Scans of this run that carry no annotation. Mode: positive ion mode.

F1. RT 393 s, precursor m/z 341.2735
163.074:100 105.034:54 98.972:16 200.946:16 300.181:16 123.122:16 191.123:16 241.241:16 280.219:16 117.054:15 286.006:15 101.951:14 227.102:14 164.079:13

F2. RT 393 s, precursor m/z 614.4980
231.192:100 597.451:94 173.154:79 612.476:54 289.237:52 290.258:38 338.105:38 598.449:38 301.271:35 250.972:32 375.287:32 137.130:31 612.895:30 146.088:28 178.131:28 288.962:28 347.278:28 91.055:27 222.200:27 317.209:27 378.746:27 419.273:27 177.117:26 220.128:26 371.214:26 421.360:26 597.372:26 133.089:25

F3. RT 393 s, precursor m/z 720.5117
677.447:100 678.444:44 679.447:26 716.534:26 133.091:20 717.537:20 157.123:14 417.455:13 255.156:13 699.525:13 567.852:12 115.118:11 188.104:11 265.167:11 505.338:11 147.104:11 154.128:11 374.217:11 562.398:11 103.048:10 124.081:10 216.166:10 289.232:10 322.867:10 349.264:10 389.253:10 418.292:10 529.334:10

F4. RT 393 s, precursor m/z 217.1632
129.069:100 128.062:40 147.080:18 115.054:15 117.067:13 91.053:12 143.087:10 130.072:10 127.053:7 126.102:6 103.056:6 119.084:6 199.148:6 176.107:5 198.986:5 131.048:5 136.115:5 148.083:5 155.060:5 116.059:5 133.064:5 144.089:5 131.086:5 154.082:5 145.065:4 157.101:4 105.072:3

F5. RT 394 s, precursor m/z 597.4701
173.153:100 517.368:51 115.111:36 231.198:33 518.375:26 597.462:20 174.157:16 117.091:15 163.075:15 297.240:14 233.168:12 289.238:12 232.198:10 144.082:10 315.306:9 106.052:8 124.082:8 149.059:8 322.264:8 166.086:8 170.977:8 409.262:8 413.771:8 431.393:8 580.759:8 125.093:8 201.030:8 265.164:8

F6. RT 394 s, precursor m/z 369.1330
327.078:100 324.328:60 157.122:58 114.073:47 366.136:44 367.333:37 221.129:33 214.937:32 315.889:30 232.130:29 331.179:29 240.119:28 325.348:28 345.198:27 242.101:25 304.680:25 328.082:25 109.100:24 293.206:24 311.067:24 330.138:24 367.137:24 326.331:23 366.266:22 367.229:18 152.066:16

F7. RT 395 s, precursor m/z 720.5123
677.442:100 678.451:27 716.537:18 717.548:15 679.449:14 389.242:10 157.121:10 718.542:8 158.122:8 505.323:8 124.083:8 447.287:7 620.676:7 680.464:7 381.222:6 671.021:6 331.206:6 243.187:6 521.114:6 139.074:6 173.118:6 269.722:6 140.053:5 185.135:5 561.357:5 614.072:5 638.455:5 237.075:5

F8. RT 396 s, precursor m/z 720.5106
677.445:100 678.445:26 717.540:23 716.549:20 389.243:14 173.150:13 301.216:13 331.210:12 717.460:12 217.169:11 216.168:11 117.093:11 558.947:10 700.509:10 439.374:9 485.299:9 679.438:9 718.868:9 273.164:9 545.381:9 628.283:9 104.066:8 298.740:8 564.376:8 243.135:8 445.278:8 504.345:8 518.503:8

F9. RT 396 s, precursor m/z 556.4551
539.415:100 301.270:26 133.085:22 541.418:22 371.227:20 257.247:20 540.419:17 177.111:17 345.298:13 221.137:11 495.395:7 327.205:7 213.220:6 309.194:6 459.290:6 169.194:6 265.165:5 372.233:5 549.891:5 551.392:5 113.071:5 204.931:5 451.367:4 284.180:4 222.150:4 233.984:4 270.840:4 337.118:4

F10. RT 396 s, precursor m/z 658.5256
641.484:100 561.399:78 199.125:63 177.112:45 195.088:40 325.222:40 166.091:37 459.287:37 283.266:36 643.483:36 131.073:34 298.967:34 133.085:33 134.087:33 187.123:33 547.812:33 643.398:33 124.079:32 163.028:30 169.195:30 173.162:30 187.093:30 252.167:30 285.267:30 338.854:30 251.095:29 265.096:29 296.185:29

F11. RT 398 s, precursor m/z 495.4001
133.085:100 177.112:63 327.201:45 213.221:40 221.141:32 257.246:27 301.276:27 169.192:19 265.169:19 178.114:16 328.209:15 134.087:14 258.252:13 407.342:12 291.208:12 333.187:12 309.195:11 146.093:11 127.149:11 186.125:10 302.286:10 451.362:10 144.082:10 188.099:10 243.160:10 149.057:9 164.104:9 210.118:9

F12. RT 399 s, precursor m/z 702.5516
685.508:100 173.152:67 284.258:64 686.517:63 212.128:56 283.263:49 337.114:44 199.124:40 372.900:40 331.183:39 221.133:37 657.938:36 215.025:34 243.147:34 320.888:34 501.309:34 509.188:34 219.117:33 415.094:33 115.071:31 117.093:31 239.237:31 271.256:31 289.213:31 341.263:31 394.725:31 177.111:30 216.986:30

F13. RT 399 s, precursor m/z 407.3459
133.086:100 239.148:65 177.111:35 257.248:29 213.222:21 169.194:16 363.310:16 311.253:14 195.123:11 117.090:11 240.152:10 178.113:10 221.139:10 134.091:9 151.094:9 127.149:8 196.127:7 113.133:6 319.280:6 114.137:5 103.080:5 286.181:5 292.216:5 149.061:5 198.093:5 365.158:5 89.057:4 99.122:4

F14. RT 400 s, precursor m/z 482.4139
465.378:100 283.175:33 466.381:17 133.085:15 117.092:13 467.393:11 284.174:11 340.209:9 128.956:8 154.094:8 183.213:8 220.142:7 294.197:7 393.750:7 177.117:7 351.210:7 421.241:7 425.303:7 137.032:7 239.147:7 329.243:7 145.100:6 216.064:6 243.166:6 330.886:6 361.191:6 405.221:6 407.294:6

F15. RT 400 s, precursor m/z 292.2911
107.070:100 275.257:82 113.133:16 109.100:9 194.067:8 108.074:8 169.192:8 213.222:8 179.109:8 149.132:7 167.089:7 281.218:7 257.244:7 266.944:7 276.270:5

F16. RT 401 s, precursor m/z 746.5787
729.533:100 730.542:66 133.085:52 173.153:51 269.721:45 347.270:44 175.135:43 233.177:41 231.194:39 115.113:35 243.168:35 289.234:32 494.336:31 547.335:30 407.299:29 310.807:27 731.533:27 153.096:26 161.122:26 232.194:25 309.191:23 457.119:23 741.541:23 328.763:22 374.817:22 517.299:22 115.070:21 272.190:21

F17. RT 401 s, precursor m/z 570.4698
297.238:100 553.430:45 371.227:24 554.435:22 555.427:12 221.135:11 298.243:9 375.214:9 317.308:8 496.305:8 316.720:8 528.008:8 297.283:8 544.220:8 177.113:7 367.246:7 103.042:7 133.087:7 243.150:7 353.214:7 465.377:7 193.113:6 249.039:6 265.164:6 272.265:6 328.219:6 511.001:6 533.380:6

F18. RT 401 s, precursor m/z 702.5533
685.508:100 175.131:62 177.113:46 221.133:39 233.174:35 355.278:32 358.268:32 296.202:30 223.170:29 231.159:29 271.259:29 464.910:29 344.174:28 397.237:28 417.284:28 104.891:27 195.124:27 265.168:27 341.259:27 377.192:27 427.215:27 463.081:27 546.268:27 598.330:27 682.492:27 133.083:25 248.186:25 304.856:25

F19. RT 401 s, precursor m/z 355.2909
353.261:100 338.339:89 340.356:46 123.099:38 128.989:36 330.153:32 108.085:30 215.074:30 229.201:30 299.190:30 136.119:28 227.132:25 270.945:25

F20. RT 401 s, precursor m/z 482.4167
465.378:100 283.175:49 177.113:30 466.380:28 133.086:27 184.214:15 175.131:12 183.204:11 221.135:11 246.179:9 108.087:8 195.124:7 233.175:7 325.165:7 334.185:7 349.078:7 445.803:7 467.378:7 265.163:7 391.126:7 285.109:6 333.292:6 189.116:6 378.205:6 433.236:6 271.257:5 463.345:5

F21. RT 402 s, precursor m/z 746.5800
729.530:100 231.189:80 173.150:55 177.109:48 175.098:44 298.739:38 115.112:37 730.531:36 252.197:33 175.134:32 291.241:32 115.075:31 232.198:31 731.539:31 133.085:28 259.154:28 185.129:27 347.277:27 221.137:26 730.420:26 117.092:24 143.083:24 193.110:24 269.719:24 364.216:24 446.290:24 464.374:24 291.211:23

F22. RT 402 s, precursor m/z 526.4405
509.403:100 327.199:43 510.409:36 133.086:25 115.110:24 173.153:18 271.267:13 491.377:13 199.127:12 331.219:12 159.139:10 187.142:10 128.146:10 272.261:10 315.291:10 117.093:8 178.123:8 311.289:8 173.128:8 227.240:8 254.160:8 339.288:8 421.380:8 442.338:8 177.112:8 184.135:8 207.102:8 360.303:8

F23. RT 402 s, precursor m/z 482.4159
465.379:100 283.174:60 133.087:18 177.110:15 284.177:11 221.140:11 466.378:10 467.372:10 113.056:10 265.161:9 377.325:9 183.209:9 119.085:7 195.124:7 421.355:7 125.106:6 265.248:6 278.093:6 315.295:6 385.231:6 465.294:6 113.130:6 161.114:6 479.325:6 117.087:5 220.124:5 389.253:5 95.050:5

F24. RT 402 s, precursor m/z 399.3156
185.135:100 384.382:100 121.109:96 272.141:91 284.153:87 311.186:87 382.407:83 396.379:78 397.285:61

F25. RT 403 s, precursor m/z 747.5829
173.151:100 214.155:82 177.111:81 328.259:77 231.191:72 269.714:68 283.261:56 730.540:56 115.113:54 133.086:47 709.455:47 744.077:47 243.187:44 459.375:42 508.340:42 234.174:40 437.314:40 729.532:40 78.057:39 212.137:39 284.278:39 356.780:39 562.435:39 135.100:37 172.919:37 289.229:37 301.719:37 510.876:37

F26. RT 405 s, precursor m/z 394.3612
195.122:100 377.323:74 177.109:24 196.125:21 133.085:21 107.069:16 378.328:14 183.211:12 149.024:10 312.084:10 214.227:9 171.078:9 243.048:8 359.297:8 391.756:8 394.357:8 184.068:7 253.210:7 268.933:7 373.687:7 293.082:7 379.336:5

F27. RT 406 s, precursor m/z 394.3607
195.122:100 377.328:69 378.327:19 196.125:17 133.086:14 379.332:14 177.113:10 167.033:7 177.048:7 113.134:6 271.096:6 271.257:6 151.096:6 351.177:6 150.032:6 240.911:6 289.288:4

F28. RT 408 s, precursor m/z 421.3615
259.155:100 185.080:69 329.161:55 129.018:48 239.151:43 157.015:38 273.096:38 217.035:37 133.084:32 139.004:27 361.219:27 186.079:24 274.101:21 260.161:20 195.124:17 213.077:16 287.145:16 403.233:16 111.007:13 125.057:12 187.096:12 340.132:12 365.191:12 294.128:11 405.310:11 410.759:11 152.094:11 155.008:11

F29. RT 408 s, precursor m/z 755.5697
157.121:100 215.162:44 355.281:42 754.052:28 115.075:25 175.134:20 233.176:19 99.083:16 158.127:15 273.204:15 243.173:14 133.086:14 117.091:13 752.528:13 753.071:12 173.152:11 291.215:11 406.319:11 118.096:10 174.157:10 269.736:10 425.199:10 429.013:10 751.522:10 301.716:10 753.541:10 427.286:9 234.182:9

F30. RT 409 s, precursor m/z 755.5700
157.122:100 215.162:48 158.125:19 754.048:18 233.173:18 273.205:17 117.090:16 216.166:15 175.133:13 115.076:12 389.289:11 173.152:10 331.247:8 291.213:7 349.260:7 752.080:6 425.310:6 752.582:6 243.175:6 275.216:6 231.197:6 115.113:5 274.208:5 272.195:4 327.761:4 752.537:4 301.219:4 407.300:4

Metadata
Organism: Homo sapiens
Acquired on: maXis
Sample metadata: material: skin swab
Title: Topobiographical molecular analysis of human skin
